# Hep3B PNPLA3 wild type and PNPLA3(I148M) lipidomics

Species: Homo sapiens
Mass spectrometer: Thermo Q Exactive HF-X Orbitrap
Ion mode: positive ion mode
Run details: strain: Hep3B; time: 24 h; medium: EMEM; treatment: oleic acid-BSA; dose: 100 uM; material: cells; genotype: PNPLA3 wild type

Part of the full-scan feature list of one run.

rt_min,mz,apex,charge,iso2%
3.99,562.3264,8.8e5,1,-
3.99,352.2455,6.3e5,-,-
4.02,676.4544,2.6e6,1,-
4.02,444.4047,5.8e5,1,-
4.04,743.5599,1.7e6,1,12
4.04,738.6052,1.1e6,1,11
4.04,357.2994,8.4e5,-,-
4.04,761.5737,6.3e5,1,-
4.05,379.2816,4.7e6,1,4
4.05,452.3942,2.5e6,1,-
4.05,504.3058,9.6e5,1,-
4.05,339.2891,8.7e5,1,-
4.05,735.5745,6.3e5,1,-
4.05,265.2523,5.9e5,1,-
4.07,341.3049,6.2e5,1,-
4.08,550.3865,7.0e6,1,6
4.12,391.3413,7.9e5,1,-
4.13,408.3681,1.8e6,1,-
4.15,508.3398,9.8e5,1,-
4.21,364.3418,8.1e5,1,-
4.51,430.3638,1.6e6,1,5
4.51,431.3842,9.9e5,1,-
4.51,228.1958,8.8e5,1,-
4.51,538.3865,8.1e5,1,-
4.51,226.1800,7.2e5,1,-
4.51,408.3082,7.0e5,1,-
4.72,508.3760,8.6e5,1,-
4.91,628.1944,1.0e6,1,38
4.93,510.3917,9.8e5,1,-
4.94,538.3865,1.6e6,1,5
4.99,430.3638,9.9e5,1,-
4.99,228.1958,9.1e5,1,-
4.99,431.3842,7.5e5,1,-
5.00,244.1906,5.4e5,1,-
5.00,810.6035,5.2e5,2,-
5.19,746.6742,2.8e6,1,-
5.26,429.2102,9.9e5,1,11
5.31,284.2946,2.3e6,1,-
5.36,839.6248,5.5e5,2,-
5.47,723.6007,5.9e6,1,13
5.47,739.5735,1.7e6,1,17
5.47,746.6599,1.5e6,-,-
5.47,704.6323,1.0e6,1,-
5.47,288.9218,6.3e5,-,-
5.47,352.2455,6.0e5,1,-
5.48,327.2267,5.6e5,1,-
5.56,745.6562,5.1e6,-,-
5.56,746.6734,2.7e6,1,15
5.56,725.6871,7.2e5,-,-
5.62,435.3212,5.1e6,1,-
5.62,464.3730,9.3e5,-,-
5.65,465.3400,7.7e5,1,-
5.68,868.6452,7.8e5,2,-
5.68,438.3481,6.1e5,-,-
5.68,490.3885,5.7e5,-,-
5.70,450.3572,1.6e6,1,-
5.71,422.3257,5.0e5,-,-
5.73,438.3188,5.1e5,1,-
5.74,787.5688,6.0e5,1,-
5.76,819.5161,4.7e6,1,22
5.76,209.0807,2.8e6,1,-
5.76,408.3103,6.5e5,1,-
5.78,279.1588,2.6e6,1,-
5.78,464.3366,2.2e6,-,-
5.78,520.4356,1.3e6,-,-
5.93,393.2975,1.3e6,1,-
5.98,578.4179,1.2e6,-,-
6.03,897.6669,6.6e5,2,-
6.04,552.4022,1.4e6,1,6
6.06,536.3708,7.1e5,1,-
6.17,746.6724,3.2e6,1,16
6.17,666.6010,1.1e6,-,-
6.20,718.6458,1.3e6,1,12
6.20,760.6912,5.9e5,1,19
6.21,665.5975,2.1e6,-,-
6.21,683.6080,1.7e6,1,13
6.21,699.6032,1.5e6,1,-
6.21,739.5736,9.8e5,1,-
6.21,759.6720,6.4e5,1,-
6.23,745.6563,6.8e6,-,-
6.23,723.6007,6.4e6,1,14
6.23,702.5361,1.5e6,1,-
6.23,926.6877,1.1e6,2,-
6.23,623.8029,7.4e5,3,-
6.24,658.5097,2.0e6,-,-
6.24,482.4048,1.8e6,1,-
6.24,725.6873,1.7e6,1,11
6.24,527.4345,7.2e5,-,-
6.26,570.4573,2.5e6,-,-
6.26,614.4835,2.3e6,1,-
6.26,663.6396,5.0e5,1,14
6.28,367.3357,1.1e6,1,-
6.35,401.3410,7.4e5,1,-
6.38,643.1503,7.6e5,3,-
6.40,702.2137,1.4e6,1,50
6.40,955.7083,9.0e5,2,-
6.46,571.4607,8.6e5,-,-
6.51,747.6789,1.7e6,1,-
6.53,723.6005,7.6e6,1,-
6.53,745.6562,7.4e6,1,-
6.53,526.4311,2.4e6,-,-
6.53,699.6032,1.7e6,-,-
6.53,739.5733,1.2e6,-,-
6.54,703.6277,5.0e6,1,-
6.54,984.7288,9.4e5,2,-
6.54,662.4974,8.9e5,3,-
6.54,790.5882,7.3e5,-,-
6.54,290.2837,5.0e5,1,-
6.62,312.3258,1.9e6,1,-
6.65,725.6872,1.5e6,1,-
6.65,679.6346,5.0e5,1,-
6.66,725.6074,1.0e6,1,-
6.68,1013.7507,6.3e5,2,-
6.70,681.8449,7.6e5,3,-
6.71,740.5789,5.6e5,-,-
6.76,494.3602,8.2e5,1,-
6.85,701.1924,6.2e5,3,-
6.86,538.4231,5.1e5,-,-
6.88,860.6082,5.1e5,-,-
6.89,463.3532,1.1e6,-,-
7.00,720.5427,5.2e5,3,-
7.05,457.2711,1.2e6,1,6
7.05,482.3238,8.1e5,1,-
7.05,859.6052,7.7e5,-,-
7.05,759.6719,7.1e5,-,-
7.06,746.6695,3.0e6,-,-
7.08,441.2972,4.4e6,1,5
7.09,419.3152,3.8e6,1,-
7.09,464.3731,1.5e6,1,6
7.12,665.5974,2.6e6,1,14
7.12,683.6079,2.3e6,1,-
7.12,729.6500,1.4e6,1,17
7.12,700.6065,9.0e5,-,-
7.14,718.6457,1.5e6,1,-
7.14,312.3258,7.4e5,1,-
7.14,739.8864,5.2e5,3,-
7.15,352.2455,5.7e5,1,-
7.18,760.6927,7.8e5,-,-
7.26,492.4022,8.7e5,1,-
7.27,338.3414,2.0e6,1,-
7.27,470.4201,9.6e5,1,-
7.27,360.3232,6.7e5,1,-
7.33,647.5120,6.1e5,1,-
7.40,297.2787,2.0e6,1,-
7.43,776.2320,7.7e5,-,-
7.43,777.2329,6.2e5,1,-
7.49,884.5432,4.1e6,1,18
7.49,729.6501,8.1e5,1,-
7.49,867.5168,7.8e5,1,23
7.50,745.6564,6.3e6,1,-
7.50,385.2734,2.5e6,1,4
7.50,747.6780,1.1e6,1,-
7.50,748.5467,6.3e5,1,-
7.50,759.6720,6.2e5,-,-
7.55,606.4491,1.6e6,1,8
7.55,725.6874,1.1e6,-,-
7.58,564.4021,7.9e5,1,-
7.59,673.5279,2.4e6,1,8
7.66,774.5639,9.3e5,1,-
7.66,650.4755,7.1e5,1,-
7.92,836.5438,6.4e5,1,-
7.92,676.4910,6.4e5,1,-
8.03,720.5164,6.8e5,1,-
8.13,661.5277,1.5e6,1,9
8.22,750.5641,7.4e5,1,13
8.23,822.5645,6.8e5,1,-
8.30,886.5590,6.7e5,1,16
8.30,722.5336,5.0e5,1,-
8.31,798.5640,1.1e6,1,-
8.37,824.5800,6.6e5,1,-
8.40,776.5788,2.3e6,1,12
8.40,719.5700,1.2e6,1,-
8.48,687.5434,8.5e5,1,-
8.56,752.5222,4.4e6,1,-
8.56,850.2509,6.3e5,1,65
8.62,717.5539,2.0e6,1,-
8.62,429.3725,1.5e6,-,-
8.62,430.3793,1.3e6,1,-
8.62,469.3651,1.1e6,1,-
8.62,448.3905,7.4e5,1,-
8.63,679.5747,1.3e6,1,-
8.74,828.5532,6.0e5,1,-
8.75,639.5820,1.1e6,-,-
8.75,812.5432,7.4e5,1,-
8.78,566.4540,1.1e6,1,9
8.78,1022.6616,8.4e5,1,20
8.78,498.4512,7.3e5,1,-
8.78,520.4335,5.5e5,1,-
8.80,736.4906,1.3e6,1,12
8.83,674.6192,7.2e5,-,-
8.84,657.5925,4.9e6,1,13
8.84,640.5852,6.1e5,1,-
8.89,637.6239,1.2e6,1,-
8.90,352.2454,5.8e5,-,-
8.92,712.5266,9.1e5,1,-
8.92,865.4956,5.8e5,1,-
8.93,821.5319,5.3e6,1,15
8.93,843.5139,2.9e6,1,16
8.93,702.5058,2.7e6,1,-
8.93,750.5645,1.7e6,1,15
8.93,803.5196,9.6e5,1,-
8.93,883.5333,7.0e5,1,-
8.95,900.5588,2.6e6,1,19
8.95,623.5026,1.8e6,1,13
8.96,697.5249,5.4e6,1,9
8.96,878.5690,1.5e6,1,23
8.98,848.5799,5.7e5,1,-
8.98,722.5322,5.2e5,-,-
9.03,612.5559,8.4e5,1,-
9.04,271.1514,8.0e5,-,-
9.09,679.5750,1.1e6,1,-
9.12,776.5778,1.2e6,1,-
9.12,639.5816,1.1e6,-,-
9.12,808.5131,5.3e5,1,-
9.13,657.5921,4.2e6,1,15
9.15,290.2687,5.5e5,-,-
9.16,706.4798,2.4e6,1,11
9.16,640.5843,5.8e5,-,-
9.20,700.4883,4.1e6,1,-
9.20,729.5254,2.1e6,-,-
9.20,800.5190,1.2e6,1,-
9.20,637.6241,1.1e6,1,-
9.20,690.5050,8.0e5,1,-
9.20,638.5712,6.5e5,-,-
9.20,531.4076,5.0e5,1,-
9.21,683.6082,2.4e6,-,-
9.21,311.2577,1.3e6,1,-
9.21,799.5682,5.4e5,-,-
9.22,764.5437,1.8e6,1,-
9.22,747.5163,8.4e5,1,-
9.22,707.0217,5.4e5,-,-
9.22,696.1585,5.3e5,-,-
9.24,814.5587,2.2e6,1,-
9.24,361.2731,1.0e6,1,-
9.25,728.5214,4.8e6,-,-
9.25,824.5799,1.2e6,1,-
9.25,684.6112,1.2e6,-,-
9.25,798.5649,1.0e6,-,-
9.25,739.5145,7.3e5,-,-
9.25,797.5315,6.8e5,-,-
9.25,758.4730,6.6e5,-,-
9.25,674.6197,5.9e5,-,-
9.25,595.4721,5.3e5,1,-
9.29,767.5401,1.3e6,1,-
9.30,781.5292,7.2e5,-,-
9.30,750.5413,6.3e5,-,-
9.30,682.5609,5.9e5,-,-
9.31,854.5684,4.6e6,1,-
9.34,766.5372,2.6e6,-,-
9.34,387.2887,6.2e5,1,-
9.34,1010.6623,5.8e5,1,-
9.34,634.4792,5.4e5,-,-
9.36,840.5733,1.4e6,1,20
9.36,663.6393,5.5e5,1,-
9.41,807.5651,2.0e6,-,-
9.41,883.5317,1.0e6,1,-
9.41,942.5810,9.5e5,1,-
9.41,1243.7492,6.6e5,1,-
9.42,900.5591,3.2e6,1,20
9.42,790.5564,2.7e6,1,-
9.42,623.5022,2.6e6,1,17
9.42,337.2732,1.6e6,1,-
9.42,905.5155,5.6e5,1,-
9.42,848.5879,5.5e5,1,-
9.43,826.5346,4.5e6,1,-
9.43,850.5955,1.1e6,1,-
9.43,773.5308,1.1e6,-,-
9.43,784.4877,1.0e6,1,-
9.43,812.5223,9.4e5,1,28
9.43,638.5714,7.3e5,-,-
9.45,874.5569,1.3e6,1,-
9.45,742.4769,1.0e6,1,-
9.45,621.4862,9.1e5,1,-
9.45,842.5077,6.0e5,1,-
9.47,727.5737,2.5e6,1,13
9.47,880.5845,2.1e6,1,21
9.48,776.5188,2.2e6,1,-
9.48,716.5208,1.5e6,1,-
9.48,662.4748,1.3e6,1,-
9.48,748.5526,8.7e5,-,-
9.53,649.5182,3.7e6,1,-
9.53,931.5289,1.0e6,1,-
9.53,710.0232,7.2e5,1,-
9.53,214.4692,5.4e5,-,-
9.53,749.5584,5.2e5,-,-
9.54,926.5743,6.1e6,1,17
9.54,909.5473,1.7e6,1,18
9.54,682.4803,8.6e5,1,-
9.54,699.0845,7.6e5,-,-
9.54,631.4896,5.0e5,1,-
9.60,677.5586,2.9e6,1,-
9.60,704.5786,9.9e5,-,-
9.60,566.4180,7.6e5,1,-
9.60,830.4953,6.9e5,1,-
9.62,712.4906,3.1e6,1,15
9.62,700.5263,1.6e6,-,-
9.63,608.4641,1.0e6,-,-
9.68,830.5687,7.6e6,1,-
9.71,856.5107,1.3e6,1,32
9.74,753.5227,6.0e6,-,-
9.74,766.5950,7.3e5,-,-
9.74,818.5075,6.3e5,1,66
9.75,1040.6721,2.7e6,1,20
9.75,881.5143,2.4e6,1,-
9.75,726.5429,1.8e6,1,-
9.75,774.5712,1.5e6,1,-
9.75,822.5274,9.7e5,-,-
9.75,676.5247,7.7e5,-,-
9.75,736.5469,5.8e5,-,-
9.77,859.5324,6.7e6,1,13
9.77,1227.7564,6.4e6,1,24
9.77,802.5348,5.6e6,1,-
9.77,788.5216,5.1e6,1,21
9.77,1249.7377,3.0e6,1,23
9.77,1244.7825,2.7e6,1,28
9.77,768.4927,1.4e6,1,-
9.77,730.5966,9.5e5,-,-
9.77,214.4671,7.9e5,-,-
9.77,736.3423,7.6e5,-,-
9.78,721.5856,1.3e6,1,-
9.78,597.4880,8.8e5,1,-
9.78,523.4719,5.5e5,-,-
9.80,711.5403,7.5e6,1,15
9.80,692.5674,2.3e6,1,-
9.80,734.5484,6.8e5,-,-
9.80,760.4879,5.8e5,1,-
9.80,780.4699,5.4e5,-,-
9.81,762.5418,5.4e5,-,-
9.83,688.4904,2.1e6,1,-
9.83,689.4911,1.1e6,-,-
9.83,816.5736,1.1e6,1,-
9.83,724.7992,8.1e5,-,-
9.83,750.5638,7.3e5,1,47
9.83,684.2971,5.6e5,-,-
9.84,339.2890,2.7e6,1,-
9.84,840.5735,2.6e6,1,23
9.84,387.2888,1.2e6,-,-
9.84,689.6285,7.9e5,-,-
9.84,689.6145,6.6e5,-,-
9.84,1574.0994,5.6e5,1,81
9.86,856.5844,4.4e6,1,18
9.86,848.5445,9.5e5,1,-
9.86,838.5573,8.4e5,-,-
9.86,388.2925,5.0e5,-,-
9.87,575.5028,6.5e6,1,10
9.87,852.5586,5.3e6,1,-
9.87,1787.1169,4.7e6,1,66
9.87,549.4870,2.7e6,1,12
9.87,923.4964,1.7e6,1,-
9.87,742.5373,1.5e6,1,-
9.87,1770.0883,1.4e6,1,61
9.87,929.5122,1.0e6,1,-
9.87,1615.0804,9.2e5,1,69
9.87,958.6001,6.3e5,-,-
9.89,1792.0700,8.9e5,1,60
9.89,214.4701,8.2e5,-,-
9.89,826.5938,7.9e5,-,-
9.89,767.5985,5.4e5,-,-
9.92,878.6213,6.5e5,1,-
9.92,282.2788,5.6e5,-,-
9.93,721.5017,9.8e5,1,-
9.95,814.5346,7.5e5,-,-
9.96,784.5117,6.4e6,1,13
9.96,734.4963,2.6e6,1,11
9.98,928.5907,3.1e6,1,18
9.98,651.5345,2.2e6,1,11
9.98,720.4953,1.6e6,-,-
9.98,911.5641,9.5e5,-,-
9.98,806.4973,5.3e5,-,-
9.99,719.5697,2.8e6,1,-
10.02,714.5053,4.9e6,1,-
10.02,723.6011,2.4e6,1,-
10.04,659.5161,8.8e5,1,-
10.07,760.5123,4.3e6,1,-
10.07,750.5069,4.0e6,1,-
10.07,878.5745,3.2e6,1,21
10.07,601.5181,3.1e6,1,9
10.08,779.5392,2.3e6,-,-
10.08,832.5105,1.1e6,1,-
10.08,861.5475,1.1e6,1,-
10.10,818.5686,6.8e6,1,15
10.11,715.5739,4.5e6,1,10
10.11,722.5687,9.1e5,-,-
10.13,778.5348,4.6e6,-,-
10.13,835.5878,1.8e6,1,-
10.13,780.4858,1.3e6,1,-
10.13,819.5120,9.7e5,-,-
10.14,1065.7052,6.6e5,1,-
10.14,798.5292,6.0e5,-,-
10.16,1046.6583,3.9e6,1,25
10.16,1041.7030,3.5e6,1,22
10.16,836.5430,2.8e6,1,-
10.16,1006.6676,1.9e6,1,-
10.16,520.5083,1.9e6,1,-
10.17,824.5905,1.7e6,1,-
10.17,747.5170,6.5e5,1,-
10.17,938.5109,5.1e5,-,-
10.19,818.5082,2.0e6,-,-
10.19,774.2192,9.3e5,-,-
10.19,786.9669,8.8e5,-,-
